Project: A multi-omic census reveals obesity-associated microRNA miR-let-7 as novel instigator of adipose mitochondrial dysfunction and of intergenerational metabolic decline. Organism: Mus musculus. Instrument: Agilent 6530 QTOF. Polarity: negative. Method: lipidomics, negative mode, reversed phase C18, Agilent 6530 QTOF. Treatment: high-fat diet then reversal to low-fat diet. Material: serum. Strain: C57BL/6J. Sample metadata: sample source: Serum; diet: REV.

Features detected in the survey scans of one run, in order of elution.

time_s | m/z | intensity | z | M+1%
831 | 529.005 | 2.7e3 | - | -
831 | 160.057 | 1.1e3 | - | -
832 | 695.018 | 1.6e3 | - | -
832 | 241.094 | 1.5e3 | - | -
832 | 851.008 | 1.4e3 | - | -
832 | 301.006 | 1.3e3 | - | -
832 | 359.187 | 1.2e3 | - | -
832 | 203.032 | 1.7e3 | - | -
833 | 289.012 | 1.4e3 | - | -
833 | 422.993 | 1.1e3 | - | -
834 | 203.102 | 1.4e3 | - | -
834 | 102.934 | 1.2e3 | - | -
834 | 400.146 | 1.2e3 | - | -
834 | 1029.022 | 1.1e3 | - | -
834 | 100.999 | 2.9e3 | - | -
834 | 520.964 | 2.1e3 | - | -
834 | 217.122 | 1.5e3 | - | -
834 | 724.997 | 1.5e3 | - | -
834 | 531.014 | 1.4e3 | - | -
834 | 374.995 | 1.2e3 | - | -
834 | 465.010 | 1.2e3 | - | -
834 | 1031.009 | 1.1e3 | - | -
835 | 930.994 | 1.2e3 | - | -
835 | 225.025 | 2.3e3 | - | -
835 | 212.098 | 1.5e3 | - | -
835 | 702.024 | 1.3e3 | - | -
835 | 370.013 | 1.1e3 | - | -
836 | 271.086 | 1.8e3 | - | -
836 | 253.031 | 1.8e3 | - | -
836 | 856.004 | 1.4e3 | - | -
836 | 958.984 | 1.3e3 | - | -
836 | 227.201 | 1.2e3 | - | -
836 | 202.034 | 1.2e3 | - | -
837 | 311.166 | 1.7e3 | - | -
837 | 209.004 | 1.7e3 | - | -
837 | 181.065 | 1.1e3 | - | -
837 | 1085.028 | 1.1e3 | - | -
838 | 551.216 | 3.1e3 | - | -
838 | 150.998 | 1.4e3 | - | -
838 | 146.969 | 1.4e3 | - | -
